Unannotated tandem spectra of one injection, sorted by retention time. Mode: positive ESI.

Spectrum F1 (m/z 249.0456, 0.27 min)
| m/z | rel. int. |
|---|---|
| 101.0094 | 492 |
| 104.1071 | 258 |
| 113.0067 | 192 |
| 119.0185 | 613 |
| 129.0035 | 721 |
| 131.0183 | 323 |
| 137.0286 | 311 |
| 143.0187 | 684 |
| 147.0148 | 999 |
| 149.0269 | 280 |
| 155.0198 | 395 |
| 159.0144 | 186 |
| 161.0297 | 685 |
| 173.0308 | 772 |

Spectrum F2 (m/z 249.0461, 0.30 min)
| m/z | rel. int. |
|---|---|
| 101.0087 | 424 |
| 119.0195 | 640 |
| 129.0041 | 522 |
| 131.0177 | 415 |
| 137.0297 | 267 |
| 143.0194 | 460 |
| 147.0139 | 999 |
| 149.0291 | 232 |
| 155.0193 | 339 |
| 161.0297 | 577 |
| 165.0260 | 178 |
| 171.0141 | 174 |
| 173.0303 | 592 |
| 177.0247 | 154 |

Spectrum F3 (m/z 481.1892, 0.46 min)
| m/z | rel. int. |
|---|---|
| 168.0557 | 13 |
| 240.0723 | 10 |
| 247.0525 | 9 |
| 249.0841 | 20 |
| 258.0869 | 8 |
| 261.0970 | 36 |
| 301.1269 | 28 |
| 319.1414 | 17 |
| 361.1497 | 11 |
| 421.1721 | 45 |
| 422.1705 | 10 |
| 463.1785 | 49 |
| 464.1814 | 15 |
| 481.1896 | 999 |

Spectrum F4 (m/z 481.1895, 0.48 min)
| m/z | rel. int. |
|---|---|
| 143.0691 | 10 |
| 168.0519 | 8 |
| 240.0785 | 12 |
| 249.0805 | 18 |
| 261.0944 | 10 |
| 275.0501 | 7 |
| 279.1014 | 7 |
| 301.1255 | 25 |
| 361.1478 | 9 |
| 421.1677 | 44 |
| 422.1668 | 11 |
| 463.1788 | 50 |
| 464.1805 | 13 |
| 481.1891 | 999 |

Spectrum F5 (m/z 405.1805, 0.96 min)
| m/z | rel. int. |
|---|---|
| 181.0533 | 108 |
| 183.1012 | 44 |
| 199.0645 | 373 |
| 200.0683 | 71 |
| 217.0753 | 999 |
| 218.0772 | 75 |
| 227.0587 | 77 |
| 233.0652 | 37 |
| 235.0865 | 402 |
| 236.0878 | 40 |
| 245.0694 | 790 |
| 246.0742 | 73 |
| 263.0801 | 321 |
| 341.1617 | 60 |

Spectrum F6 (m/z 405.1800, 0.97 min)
| m/z | rel. int. |
|---|---|
| 177.0493 | 36 |
| 181.0512 | 74 |
| 199.0646 | 409 |
| 200.0696 | 68 |
| 217.0752 | 999 |
| 218.0778 | 90 |
| 219.0716 | 32 |
| 227.0602 | 79 |
| 235.0856 | 389 |
| 236.0903 | 33 |
| 245.0703 | 772 |
| 246.0720 | 109 |
| 263.0808 | 307 |
| 341.1610 | 51 |

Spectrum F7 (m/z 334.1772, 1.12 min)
| m/z | rel. int. |
|---|---|
| 105.0336 | 218 |
| 130.0646 | 94 |
| 132.0473 | 120 |
| 137.0629 | 74 |
| 149.0602 | 999 |
| 150.0633 | 100 |
| 157.0748 | 84 |
| 158.0638 | 118 |
| 159.0992 | 77 |
| 167.0727 | 70 |
| 175.0869 | 389 |
| 176.0917 | 62 |
| 179.0698 | 67 |
| 221.0935 | 264 |

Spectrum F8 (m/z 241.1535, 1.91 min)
| m/z | rel. int. |
|---|---|
| 102.0923 | 88 |
| 105.0329 | 152 |
| 107.0504 | 50 |
| 107.0607 | 60 |
| 108.0672 | 82 |
| 160.1108 | 65 |
| 177.1397 | 999 |
| 178.1409 | 131 |
| 199.0289 | 108 |
| 201.0492 | 53 |
| 205.1329 | 123 |
| 217.0378 | 195 |
| 223.1475 | 125 |
| 235.0516 | 89 |

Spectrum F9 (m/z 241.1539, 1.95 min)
| m/z | rel. int. |
|---|---|
| 96.0684 | 48 |
| 105.0339 | 114 |
| 105.0698 | 49 |
| 108.0700 | 57 |
| 160.1130 | 67 |
| 163.0029 | 45 |
| 177.1379 | 999 |
| 178.1427 | 107 |
| 181.0161 | 73 |
| 199.0264 | 130 |
| 205.1336 | 110 |
| 217.0402 | 140 |
| 223.1451 | 178 |
| 235.0515 | 54 |

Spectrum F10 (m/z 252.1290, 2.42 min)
| m/z | rel. int. |
|---|---|
| 95.0585 | 59 |
| 107.0514 | 76 |
| 108.0670 | 118 |
| 121.0767 | 99 |
| 124.0840 | 52 |
| 129.0276 | 56 |
| 147.0462 | 54 |
| 148.0777 | 51 |
| 161.0178 | 55 |
| 191.1547 | 384 |
| 219.1507 | 999 |
| 234.9504 | 79 |
| 237.1604 | 752 |
| 252.1318 | 48 |

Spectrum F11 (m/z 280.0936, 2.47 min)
| m/z | rel. int. |
|---|---|
| 92.0497 | 312 |
| 93.0535 | 52 |
| 108.0444 | 638 |
| 110.0599 | 67 |
| 122.0716 | 65 |
| 124.0873 | 999 |
| 125.0902 | 117 |
| 156.0119 | 427 |
| 185.0819 | 49 |
| 186.0337 | 153 |
| 204.0445 | 657 |
| 205.0466 | 62 |
| 213.1146 | 206 |
| 214.1169 | 55 |

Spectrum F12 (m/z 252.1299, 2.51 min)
| m/z | rel. int. |
|---|---|
| 107.0606 | 68 |
| 108.0680 | 181 |
| 121.0747 | 74 |
| 124.0795 | 60 |
| 126.0812 | 58 |
| 134.0879 | 68 |
| 135.0810 | 63 |
| 191.1543 | 494 |
| 208.1390 | 57 |
| 216.1398 | 64 |
| 219.1496 | 999 |
| 220.1565 | 58 |
| 237.1600 | 764 |
| 252.1278 | 249 |

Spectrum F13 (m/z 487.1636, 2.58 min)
| m/z | rel. int. |
|---|---|
| 209.0794 | 400 |
| 210.0835 | 44 |
| 301.0742 | 999 |
| 302.0782 | 164 |
| 303.0721 | 41 |

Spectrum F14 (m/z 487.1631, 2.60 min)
| m/z | rel. int. |
|---|---|
| 209.0795 | 399 |
| 210.0826 | 46 |
| 226.0275 | 32 |
| 301.0743 | 999 |
| 302.0771 | 149 |
| 303.0726 | 57 |

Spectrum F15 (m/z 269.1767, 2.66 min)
| m/z | rel. int. |
|---|---|
| 93.0699 | 475 |
| 95.0862 | 363 |
| 105.0700 | 552 |
| 107.0855 | 537 |
| 109.1017 | 371 |
| 119.0862 | 430 |
| 121.1016 | 341 |
| 133.1019 | 999 |
| 135.0807 | 459 |
| 147.1167 | 602 |
| 173.1321 | 350 |
| 179.1074 | 573 |
| 233.1563 | 365 |
| 251.1751 | 809 |

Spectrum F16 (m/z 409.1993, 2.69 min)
| m/z | rel. int. |
|---|---|
| 209.0778 | 36 |
| 225.1168 | 32 |
| 241.1424 | 34 |
| 277.1125 | 34 |
| 307.1249 | 51 |
| 313.1393 | 48 |
| 325.1337 | 103 |
| 343.1442 | 223 |
| 361.1578 | 54 |
| 391.1958 | 901 |
| 392.1989 | 152 |
| 393.1979 | 42 |
| 407.1905 | 346 |
| 409.2007 | 999 |

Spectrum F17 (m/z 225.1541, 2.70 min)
| m/z | rel. int. |
|---|---|
| 93.0710 | 27 |
| 95.0595 | 62 |
| 96.0691 | 135 |
| 97.0686 | 41 |
| 109.0765 | 99 |
| 110.0834 | 132 |
| 123.0915 | 68 |
| 149.0973 | 28 |
| 179.1550 | 289 |
| 180.1583 | 50 |
| 181.0498 | 34 |
| 207.1503 | 999 |
| 208.1542 | 97 |
| 223.1421 | 33 |

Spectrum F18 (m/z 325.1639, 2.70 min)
| m/z | rel. int. |
|---|---|
| 105.0337 | 340 |
| 161.1096 | 162 |
| 164.0746 | 95 |
| 193.1340 | 96 |
| 205.1357 | 109 |
| 223.1419 | 160 |
| 267.1695 | 184 |
| 291.1710 | 109 |
| 305.1377 | 141 |
| 307.1533 | 360 |
| 309.1830 | 232 |
| 323.1471 | 434 |
| 323.1972 | 107 |
| 325.1628 | 999 |

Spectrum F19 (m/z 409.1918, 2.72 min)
| m/z | rel. int. |
|---|---|
| 109.0288 | 25 |
| 124.0390 | 40 |
| 133.0869 | 21 |
| 155.0707 | 23 |
| 219.1517 | 24 |
| 230.1381 | 31 |
| 268.0856 | 23 |
| 345.1841 | 29 |
| 347.1687 | 91 |
| 391.1959 | 500 |
| 392.1970 | 105 |
| 393.2037 | 27 |
| 407.1913 | 483 |
| 409.1910 | 999 |

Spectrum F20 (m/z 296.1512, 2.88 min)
| m/z | rel. int. |
|---|---|
| 126.0563 | 177 |
| 154.0504 | 999 |
| 155.0589 | 251 |
| 156.0656 | 145 |
| 161.0611 | 109 |
| 168.0668 | 188 |
| 181.0520 | 137 |
| 191.1563 | 124 |
| 192.0659 | 339 |
| 206.0828 | 129 |
| 237.1610 | 128 |
| 279.1714 | 557 |
| 280.1761 | 152 |
| 294.1745 | 114 |

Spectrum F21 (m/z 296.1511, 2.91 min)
| m/z | rel. int. |
|---|---|
| 154.0511 | 944 |
| 155.0598 | 205 |
| 179.1196 | 324 |
| 181.0513 | 448 |
| 192.0679 | 260 |
| 222.0782 | 224 |
| 233.1675 | 414 |
| 251.1778 | 242 |
| 261.1613 | 759 |
| 262.1619 | 173 |
| 276.1579 | 240 |
| 279.1715 | 999 |
| 280.1736 | 187 |
| 294.1696 | 232 |

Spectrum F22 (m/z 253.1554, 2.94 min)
| m/z | rel. int. |
|---|---|
| 84.0817 | 184 |
| 108.0801 | 105 |
| 109.0569 | 105 |
| 124.0765 | 477 |
| 134.0979 | 99 |
| 148.1131 | 216 |
| 160.1143 | 97 |
| 164.1102 | 189 |
| 208.1351 | 999 |
| 209.1387 | 85 |
| 213.0433 | 114 |
| 231.0562 | 154 |
| 251.1784 | 108 |
| 253.1556 | 158 |

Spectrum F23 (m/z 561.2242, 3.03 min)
| m/z | rel. int. |
|---|---|
| 167.0708 | 522 |
| 213.0452 | 118 |
| 217.0885 | 256 |
| 231.0562 | 617 |
| 231.1025 | 131 |
| 249.0673 | 999 |
| 311.1462 | 91 |
| 337.1074 | 258 |
| 337.1638 | 118 |
| 383.1517 | 170 |
| 385.1655 | 86 |
| 387.1358 | 811 |
| 388.1395 | 134 |
| 389.1411 | 107 |

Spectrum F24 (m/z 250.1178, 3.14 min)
| m/z | rel. int. |
|---|---|
| 128.0629 | 483 |
| 129.0708 | 863 |
| 131.0869 | 472 |
| 141.0709 | 611 |
| 142.0789 | 329 |
| 144.0585 | 625 |
| 145.0653 | 297 |
| 157.0661 | 633 |
| 159.0816 | 999 |
| 170.0742 | 467 |
| 171.0818 | 308 |
| 187.0772 | 472 |
| 203.0726 | 625 |
| 204.0799 | 591 |

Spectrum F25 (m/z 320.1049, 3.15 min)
| m/z | rel. int. |
|---|---|
| 98.9763 | 350 |
| 116.9872 | 159 |
| 124.0772 | 377 |
| 132.0822 | 101 |
| 136.0764 | 439 |
| 153.0667 | 95 |
| 159.0912 | 191 |
| 164.0724 | 999 |
| 167.0709 | 190 |
| 182.0829 | 138 |
| 187.0782 | 96 |
| 194.1071 | 193 |
| 249.1136 | 108 |
| 304.1925 | 112 |

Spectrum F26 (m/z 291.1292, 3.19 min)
| m/z | rel. int. |
|---|---|
| 109.1017 | 246 |
| 139.0531 | 387 |
| 148.0604 | 194 |
| 161.0670 | 378 |
| 163.0288 | 307 |
| 181.0402 | 246 |
| 207.0565 | 455 |
| 215.0253 | 235 |
| 225.0907 | 303 |
| 233.0717 | 218 |
| 247.1033 | 234 |
| 251.0839 | 362 |
| 269.1162 | 473 |
| 291.1272 | 999 |

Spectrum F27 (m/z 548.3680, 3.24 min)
| m/z | rel. int. |
|---|---|
| 89.0613 | 172 |
| 133.0898 | 129 |
| 167.0705 | 136 |
| 177.1131 | 150 |
| 265.1092 | 174 |
| 265.1454 | 148 |
| 291.1217 | 193 |
| 293.1383 | 244 |
| 305.1330 | 155 |
| 307.1536 | 999 |
| 308.1576 | 152 |
| 321.1336 | 163 |
| 323.1475 | 482 |
| 548.3696 | 158 |

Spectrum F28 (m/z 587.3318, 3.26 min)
| m/z | rel. int. |
|---|---|
| 87.0451 | 241 |
| 89.0605 | 633 |
| 99.0449 | 246 |
| 111.0448 | 335 |
| 125.0604 | 157 |
| 131.0713 | 107 |
| 133.0874 | 999 |
| 151.0405 | 106 |
| 155.0719 | 474 |
| 173.0821 | 120 |
| 175.0978 | 106 |
| 177.1138 | 353 |
| 313.1452 | 181 |
| 587.3326 | 142 |

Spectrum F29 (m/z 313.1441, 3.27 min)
| m/z | rel. int. |
|---|---|
| 139.0528 | 215 |
| 149.0609 | 228 |
| 151.0405 | 355 |
| 160.0599 | 229 |
| 161.0667 | 444 |
| 163.0293 | 261 |
| 181.0414 | 216 |
| 207.0561 | 489 |
| 233.0729 | 246 |
| 251.0823 | 385 |
| 269.1184 | 277 |
| 277.1004 | 235 |
| 291.1313 | 451 |
| 313.1456 | 999 |

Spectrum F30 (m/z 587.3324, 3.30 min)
| m/z | rel. int. |
|---|---|
| 87.0455 | 31 |
| 89.0605 | 63 |
| 99.0443 | 27 |
| 111.0452 | 21 |
| 133.0869 | 96 |
| 151.0408 | 73 |
| 155.0712 | 25 |
| 177.1147 | 23 |
| 181.0515 | 27 |
| 293.1466 | 49 |
| 323.1491 | 46 |
| 584.3025 | 62 |
| 585.2934 | 999 |

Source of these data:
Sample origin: Homo sapiens
Instrument: impact
Method: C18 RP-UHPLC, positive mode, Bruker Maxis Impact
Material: Stool
Study: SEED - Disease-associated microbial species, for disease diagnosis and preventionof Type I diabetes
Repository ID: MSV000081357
